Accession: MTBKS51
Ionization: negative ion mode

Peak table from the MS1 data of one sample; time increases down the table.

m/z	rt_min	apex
187.851	11.37	9.1e0
114.938	11.37	2.6e1
206.975	11.37	2.5e1
146.940	11.39	1.6e1
559.312	11.40	2.2e1
709.503	11.41	7.0e0
162.989	11.42	1.7e1
187.857	11.42	1.8e1
126.935	11.42	9.1e0
173.926	11.44	9.1e0
505.266	11.45	3.7e1
266.152	11.45	1.3e1
171.873	11.45	8.1e0
178.981	11.47	1.1e1
188.910	11.48	7.1e0
117.932	11.48	3.7e1
174.874	11.48	1.9e1
200.864	11.48	1.7e1
119.000	11.48	6.7e0
142.930	11.48	6.2e0
134.898	11.49	2.4e1
218.879	11.49	8.1e0
272.798	11.50	1.7e1
145.928	11.51	1.8e1
134.990	11.51	1.2e1
114.935	11.52	2.8e1
101.943	11.52	1.8e1
277.217	11.52	1.4e1
144.925	11.53	4.3e1
125.875	11.53	1.2e1
277.225	11.53	1.2e1
344.859	11.53	8.1e0
183.017	11.53	1.2e1
190.930	11.53	8.8e0
162.989	11.55	1.7e1
265.153	11.56	4.2e1
172.868	11.56	2.3e1
112.991	11.56	8.3e0
134.893	11.58	1.5e1
110.948	11.58	6.1e0
137.012	11.59	3.4e1
125.933	11.60	3.8e1
216.859	11.60	1.8e1
103.921	11.60	1.5e1
136.903	11.60	8.1e0
113.929	11.60	8.1e0
277.221	11.60	8.0e0
505.254	11.61	2.8e1
173.873	11.61	1.8e1
136.898	11.61	1.1e1
145.933	11.62	1.7e1
146.940	11.63	1.7e1
200.865	11.63	1.7e1
118.932	11.64	1.9e1
198.871	11.64	1.2e1
272.796	11.65	1.5e1
126.933	11.65	1.1e1
183.017	11.66	1.3e1
119.000	11.67	8.1e0
265.156	11.68	3.8e1
206.977	11.68	2.4e1
700.302	11.68	1.3e1
118.995	11.68	8.8e0
102.948	11.70	3.3e1
117.931	11.70	4.7e1
476.189	11.70	8.1e0
103.926	11.71	1.7e1
485.299	11.71	1.4e1
311.174	11.71	1.4e1
506.275	11.72	1.0e1
270.800	11.72	8.1e0
564.363	11.72	8.1e0
262.861	11.72	7.1e0
187.976	11.73	7.1e0
297.158	11.74	2.4e1
127.936	11.74	1.0e1
112.989	11.75	1.3e1
378.782	11.75	9.1e0
114.937	11.75	2.3e1
162.989	11.77	1.6e1
485.286	11.77	1.2e1
173.871	11.78	1.4e1
215.872	11.78	6.1e0
216.859	11.79	1.4e1
368.976	11.79	6.1e0
200.867	11.80	1.8e1
178.979	11.80	1.1e1
136.897	11.80	1.1e1
101.938	11.81	2.4e1
187.860	11.81	1.7e1
104.932	11.81	9.1e0
114.940	11.82	2.5e1
199.857	11.82	2.4e1
297.156	11.82	2.3e1
505.260	11.83	4.2e1
266.153	11.83	1.1e1
325.190	11.83	7.1e0
126.934	11.83	6.8e0
118.934	11.84	2.0e1
146.935	11.84	1.6e1
173.878	11.84	1.5e1
265.153	11.86	3.9e1
653.374	11.86	2.6e1
190.922	11.86	7.1e0
172.870	11.87	2.3e1
485.282	11.87	1.9e1
162.985	11.88	1.4e1
188.853	11.88	9.1e0
183.857	11.91	7.1e0
190.931	11.92	1.0e1
505.264	11.93	2.9e1
134.896	11.93	2.4e1
118.995	11.93	9.1e0
290.794	11.93	7.9e0
218.875	11.94	7.1e0
144.928	11.95	4.4e1
123.907	11.96	7.3e0
102.949	11.97	3.3e1
405.282	11.97	8.1e0
137.008	11.98	3.5e1
126.934	11.98	9.7e0
118.926	11.99	1.6e1
125.878	11.99	7.4e0
272.795	12.00	1.9e1
184.863	12.00	7.1e0
137.013	12.01	2.8e1
134.895	12.02	2.1e1
146.940	12.02	1.9e1
145.934	12.03	1.2e1
104.933	12.03	6.1e0
270.800	12.03	7.1e0
311.176	12.04	2.2e1
795.493	12.04	1.5e1
216.855	12.05	1.6e1
145.930	12.05	1.6e1
833.506	12.06	1.0e1
206.983	12.07	2.1e1
118.017	12.07	8.1e0
141.931	12.08	8.1e0
206.973	12.09	2.1e1
174.868	12.09	1.7e1
178.983	12.11	1.2e1
125.875	12.11	8.5e0
102.952	12.12	3.0e1
183.014	12.13	9.1e0
103.918	12.13	1.1e1
134.898	12.14	2.5e1
137.012	12.14	2.3e1
709.486	12.14	1.9e1
485.284	12.14	1.8e1
272.799	12.15	1.5e1
173.874	12.15	1.5e1
114.940	12.17	2.1e1
174.874	12.17	1.9e1
101.934	12.17	1.6e1
685.490	12.17	1.0e1
190.932	12.19	1.4e1
172.871	12.20	1.9e1
183.019	12.20	1.7e1
171.878	12.20	6.8e0
199.854	12.21	2.3e1
137.010	12.22	3.3e1
311.171	12.22	2.2e1
134.903	12.22	1.7e1
206.978	12.22	1.5e1
154.943	12.22	8.0e0
795.504	12.23	1.8e1
187.862	12.23	1.2e1
218.871	12.23	1.1e1
102.948	12.24	3.0e1
145.931	12.24	1.5e1
217.862	12.24	1.4e1
101.937	12.24	1.6e1
176.863	12.24	1.2e1
136.899	12.24	1.1e1
178.984	12.24	8.1e0
272.800	12.25	1.7e1
178.978	12.25	1.3e1
446.238	12.25	1.0e1
445.246	12.26	3.5e1
144.926	12.27	4.1e1
146.937	12.27	1.9e1
134.989	12.27	1.0e1
188.862	12.27	7.1e0
445.238	12.28	3.5e1
118.935	12.28	1.3e1
217.868	12.29	9.8e0
112.990	12.30	1.2e1
312.176	12.30	1.0e1
183.015	12.31	1.2e1
206.979	12.32	1.9e1
465.351	12.33	7.1e0
820.470	12.34	1.5e1
405.265	12.34	8.8e0
137.013	12.35	2.6e1
114.934	12.35	2.0e1
517.136	12.35	6.6e0
134.900	12.35	2.5e1
118.998	12.35	1.0e1
171.875	12.35	6.7e0
